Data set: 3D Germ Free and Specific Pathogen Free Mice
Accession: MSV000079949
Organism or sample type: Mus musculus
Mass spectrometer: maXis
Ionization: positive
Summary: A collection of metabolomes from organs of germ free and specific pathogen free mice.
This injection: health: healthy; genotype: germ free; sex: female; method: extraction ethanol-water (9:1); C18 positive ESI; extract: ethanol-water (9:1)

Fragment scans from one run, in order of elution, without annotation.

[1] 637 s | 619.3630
[619.364 1.000 | 616.607 0.176 | 573.365 0.174 | 576.451 0.167 | 164.028 0.158 | 125.061 0.155 | 577.435 0.155 | 322.116 0.153 | 323.176 0.153 | 475.293 0.153 | 617.305 0.151 | 549.307 0.146 | 184.087 0.144 | 268.965 0.144 | 282.090 0.141 | 539.451 0.141 | 617.411 0.141 | 181.952 0.139]

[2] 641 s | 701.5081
[701.504 1.000 | 698.958 0.312 | 589.384 0.297 | 467.365 0.193 | 267.172 0.164 | 699.589 0.162 | 113.092 0.152 | 642.477 0.148 | 164.953 0.139 | 365.111 0.139 | 144.078 0.137 | 292.236 0.137 | 642.910 0.131 | 363.245 0.129 | 393.279 0.129 | 157.125 0.127 | 343.222 0.127 | 88.957 0.125]

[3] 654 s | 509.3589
[509.358 1.000 | 397.233 0.554 | 142.940 0.246 | 507.321 0.243 | 398.238 0.208 | 453.787 0.181 | 244.843 0.169 | 163.004 0.157 | 176.080 0.148 | 115.077 0.146 | 507.436 0.146 | 325.002 0.143 | 283.180 0.134 | 461.005 0.131 | 362.200 0.129 | 256.267 0.126 | 352.830 0.126 | 373.224 0.126]

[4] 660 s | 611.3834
[611.386 1.000 | 565.565 0.433 | 177.091 0.302 | 203.125 0.298 | 241.071 0.231 | 107.966 0.225 | 608.537 0.218 | 469.338 0.216 | 609.512 0.214 | 566.569 0.201 | 337.232 0.197 | 497.374 0.197 | 239.052 0.193 | 87.046 0.191 | 299.312 0.186 | 315.179 0.182 | 369.187 0.180 | 200.114 0.176]

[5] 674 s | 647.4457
[647.448 1.000 | 211.058 0.336 | 535.327 0.323 | 286.145 0.211 | 587.427 0.207 | 645.485 0.200 | 229.071 0.193 | 518.354 0.174 | 123.049 0.156 | 304.156 0.149 | 158.968 0.132 | 475.303 0.130 | 490.341 0.130 | 268.825 0.127 | 476.309 0.125 | 142.916 0.123 | 276.160 0.123 | 193.049 0.121]

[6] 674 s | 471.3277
[471.330 1.000 | 469.385 0.159 | 360.311 0.136 | 248.038 0.119 | 344.191 0.112 | 229.131 0.110 | 320.245 0.110 | 153.062 0.104 | 426.375 0.104 | 287.268 0.102 | 469.710 0.102 | 345.235 0.100 | 387.184 0.100 | 236.132 0.098 | 118.969 0.096 | 317.813 0.096 | 342.206 0.093 | 176.064 0.091]

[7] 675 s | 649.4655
[647.446 1.000 | 649.466 0.931 | 213.074 0.341 | 322.174 0.218 | 646.426 0.216 | 537.336 0.188 | 190.125 0.181 | 211.056 0.166 | 286.137 0.155 | 589.444 0.155 | 318.172 0.140 | 536.326 0.139 | 279.203 0.134 | 304.159 0.131 | 406.220 0.118 | 646.480 0.115 | 538.326 0.114 | 188.104 0.110]

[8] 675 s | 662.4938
[662.493 1.000 | 379.246 0.202 | 659.380 0.186 | 341.089 0.172 | 422.313 0.163 | 103.043 0.161 | 550.366 0.158 | 117.096 0.142 | 607.387 0.142 | 421.333 0.140 | 495.295 0.137 | 548.399 0.137 | 559.657 0.135 | 507.357 0.130 | 660.578 0.130 | 226.952 0.128 | 267.048 0.126 | 660.340 0.126]

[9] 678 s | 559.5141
[559.515 1.000 | 557.480 0.414 | 557.422 0.397 | 515.333 0.223 | 121.002 0.194 | 371.164 0.189 | 221.008 0.180 | 285.136 0.172 | 486.303 0.166 | 557.815 0.166 | 203.085 0.163 | 516.330 0.163 | 419.349 0.155 | 489.064 0.152 | 216.920 0.149 | 285.818 0.149 | 385.173 0.149 | 469.365 0.149]

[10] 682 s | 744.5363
[744.535 1.000 | 742.519 0.175 | 308.150 0.171 | 117.093 0.112 | 631.407 0.090 | 685.523 0.078 | 238.161 0.070 | 251.093 0.070 | 684.524 0.070 | 160.853 0.068 | 101.077 0.067 | 287.113 0.067 | 393.224 0.067 | 496.300 0.067 | 288.125 0.060 | 309.166 0.058 | 370.731 0.058 | 203.136 0.057]

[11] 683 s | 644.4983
[216.923 1.000 | 535.324 0.991 | 391.290 0.974 | 392.286 0.921 | 587.434 0.860 | 101.075 0.763 | 642.512 0.737 | 642.471 0.684 | 363.180 0.649 | 613.895 0.649 | 158.963 0.614 | 211.056 0.606 | 204.803 0.596 | 216.100 0.588 | 230.146 0.588 | 320.957 0.579 | 157.144 0.570 | 195.060 0.570]

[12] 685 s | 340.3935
[340.396 1.000 | 188.104 0.147 | 282.147 0.126 | 296.296 0.126 | 133.937 0.113 | 217.092 0.111 | 197.049 0.104 | 205.079 0.102 | 257.851 0.102 | 297.139 0.093 | 122.959 0.083 | 179.135 0.077]

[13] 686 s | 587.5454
[587.548 1.000 | 585.463 0.195 | 216.920 0.188 | 583.993 0.181 | 383.209 0.169 | 292.219 0.166 | 543.429 0.161 | 373.035 0.152 | 284.261 0.147 | 396.217 0.145 | 313.702 0.140 | 551.140 0.140 | 290.929 0.138 | 553.340 0.138 | 212.110 0.128 | 213.008 0.126 | 252.877 0.126 | 585.523 0.126]

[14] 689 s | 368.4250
[368.425 1.000 | 324.326 0.245 | 325.331 0.130 | 238.180 0.063 | 297.928 0.061 | 83.010 0.060 | 85.102 0.060 | 184.166 0.054 | 183.188 0.052 | 366.271 0.049 | 184.190 0.048 | 199.069 0.048 | 186.176 0.047 | 169.819 0.047 | 116.978 0.046 | 140.958 0.042 | 198.859 0.040 | 258.874 0.040]

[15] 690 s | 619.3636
[619.367 1.000 | 617.557 0.169 | 617.489 0.162 | 194.014 0.151 | 258.957 0.144 | 606.378 0.142 | 578.999 0.140 | 573.125 0.137 | 395.217 0.135 | 617.399 0.135 | 248.885 0.131 | 285.110 0.128 | 371.141 0.128 | 215.108 0.126 | 321.210 0.126 | 273.066 0.124 | 364.094 0.124 | 163.055 0.122]

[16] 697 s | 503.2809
[503.282 1.000 | 457.273 0.214 | 284.815 0.179 | 501.425 0.143 | 381.228 0.137 | 150.020 0.130 | 177.108 0.121 | 184.891 0.121 | 399.215 0.119 | 123.087 0.115 | 176.027 0.112 | 160.051 0.110 | 237.086 0.110 | 447.218 0.108 | 459.275 0.108 | 133.076 0.106 | 189.089 0.104 | 491.975 0.101]

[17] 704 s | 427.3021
[427.305 1.000 | 90.980 0.237 | 324.324 0.234 | 123.042 0.227 | 258.017 0.224 | 367.207 0.221 | 135.006 0.214 | 202.978 0.211 | 222.097 0.208 | 357.146 0.208 | 80.948 0.205 | 206.893 0.195 | 343.222 0.188 | 134.019 0.179 | 359.214 0.169 | 358.216 0.162 | 128.957 0.159 | 372.260 0.159]

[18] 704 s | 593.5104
[593.512 1.000 | 591.372 0.232 | 132.997 0.174 | 65.059 0.171 | 246.076 0.168 | 554.285 0.168 | 114.094 0.160 | 149.079 0.160 | 178.135 0.157 | 310.315 0.155 | 423.225 0.155 | 288.952 0.152 | 307.034 0.152 | 80.951 0.149 | 355.186 0.149 | 494.455 0.144 | 535.033 0.141 | 201.006 0.138]

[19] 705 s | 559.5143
[559.515 1.000 | 264.264 0.503 | 515.318 0.322 | 449.287 0.292 | 557.444 0.260 | 231.094 0.219 | 226.954 0.216 | 551.345 0.205 | 330.851 0.193 | 557.367 0.193 | 285.049 0.187 | 533.407 0.181 | 218.918 0.178 | 343.183 0.178 | 496.167 0.167 | 167.033 0.164 | 358.310 0.164 | 123.939 0.161]

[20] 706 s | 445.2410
[445.241 1.000 | 443.330 0.324 | 90.979 0.214 | 178.011 0.179 | 341.184 0.165 | 184.898 0.150 | 361.225 0.147 | 255.050 0.141 | 242.847 0.138 | 384.229 0.138 | 299.154 0.136 | 399.232 0.134 | 236.966 0.125 | 238.996 0.121 | 443.286 0.121 | 418.124 0.118 | 397.183 0.116 | 397.996 0.109]

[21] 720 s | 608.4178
[608.425 1.000 | 606.872 0.128 | 573.196 0.124 | 203.125 0.114 | 162.048 0.112 | 606.470 0.108 | 463.839 0.107 | 606.418 0.105 | 372.175 0.103 | 299.301 0.101 | 591.583 0.100 | 453.189 0.098 | 201.147 0.096 | 277.143 0.096 | 347.110 0.094 | 543.160 0.094 | 605.426 0.094 | 170.968 0.093]

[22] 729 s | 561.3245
[559.517 1.000 | 561.326 1.000 | 559.379 0.719 | 158.964 0.253 | 226.952 0.246 | 558.458 0.197 | 121.064 0.190 | 559.455 0.190 | 403.392 0.183 | 282.264 0.164 | 416.172 0.157 | 457.340 0.157 | 290.177 0.152 | 531.783 0.148 | 536.321 0.148 | 98.926 0.131 | 132.103 0.131 | 338.952 0.131]

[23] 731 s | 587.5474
[587.546 1.000 | 584.512 0.156 | 404.750 0.151 | 386.188 0.149 | 148.980 0.145 | 389.217 0.140 | 470.270 0.140 | 140.072 0.129 | 166.130 0.127 | 151.105 0.123 | 309.306 0.121 | 135.011 0.118 | 216.934 0.118 | 303.194 0.118 | 421.170 0.116 | 195.100 0.114 | 223.836 0.114 | 259.088 0.112]

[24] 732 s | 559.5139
[559.515 1.000 | 184.891 0.204 | 311.291 0.188 | 515.314 0.165 | 557.538 0.163 | 241.118 0.157 | 329.031 0.149 | 557.436 0.145 | 389.084 0.141 | 107.089 0.139 | 285.304 0.139 | 218.910 0.131 | 364.102 0.127 | 337.811 0.125 | 148.982 0.122 | 252.024 0.122 | 492.265 0.122 | 463.792 0.120]

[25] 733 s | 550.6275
[550.624 1.000 | 230.986 0.208 | 491.018 0.197 | 212.976 0.194 | 346.023 0.194 | 549.084 0.182 | 548.849 0.179 | 520.339 0.171 | 78.959 0.168 | 107.968 0.168 | 378.151 0.168 | 435.296 0.168 | 323.141 0.165 | 504.826 0.165 | 547.259 0.165 | 156.136 0.162 | 162.999 0.162 | 509.414 0.162]

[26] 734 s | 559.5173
[559.513 1.000 | 163.001 0.446 | 256.999 0.317 | 407.203 0.270 | 139.069 0.259 | 515.322 0.252 | 484.870 0.234 | 409.282 0.227 | 254.136 0.216 | 513.671 0.216 | 165.053 0.198 | 132.013 0.194 | 435.175 0.194 | 448.176 0.194 | 253.082 0.191 | 331.172 0.191 | 347.207 0.191 | 198.855 0.183]

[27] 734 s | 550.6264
[550.624 1.000 | 216.920 0.175 | 272.986 0.172 | 530.380 0.157 | 356.157 0.155 | 268.287 0.146 | 527.427 0.144 | 305.211 0.140 | 200.127 0.135 | 520.819 0.135 | 90.977 0.133 | 162.046 0.133 | 437.193 0.131 | 226.952 0.129 | 373.680 0.129 | 402.896 0.129 | 410.215 0.129 | 331.205 0.127]

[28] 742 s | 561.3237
[559.512 1.000 | 561.331 0.764 | 559.383 0.635 | 515.309 0.382 | 71.100 0.211 | 226.946 0.211 | 452.310 0.199 | 241.950 0.194 | 125.110 0.191 | 129.122 0.191 | 142.921 0.185 | 550.240 0.183 | 226.114 0.180 | 135.025 0.177 | 158.963 0.177 | 256.828 0.171 | 492.318 0.155 | 502.399 0.155]

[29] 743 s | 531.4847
[531.485 1.000 | 529.461 0.295 | 158.963 0.288 | 325.916 0.164 | 80.948 0.155 | 385.212 0.155 | 324.905 0.152 | 180.206 0.148 | 363.954 0.141 | 171.101 0.136 | 278.815 0.136 | 309.806 0.134 | 475.246 0.134 | 359.112 0.131 | 319.023 0.126 | 485.379 0.126 | 486.001 0.126 | 206.042 0.124]

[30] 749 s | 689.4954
[689.489 1.000 | 216.926 0.175 | 226.952 0.175 | 647.399 0.172 | 158.964 0.160 | 465.241 0.144 | 687.431 0.142 | 135.004 0.135 | 680.506 0.130 | 577.367 0.120 | 98.986 0.118 | 555.437 0.118 | 219.024 0.115 | 312.028 0.113 | 89.062 0.112 | 147.122 0.112 | 324.185 0.108 | 337.848 0.108]
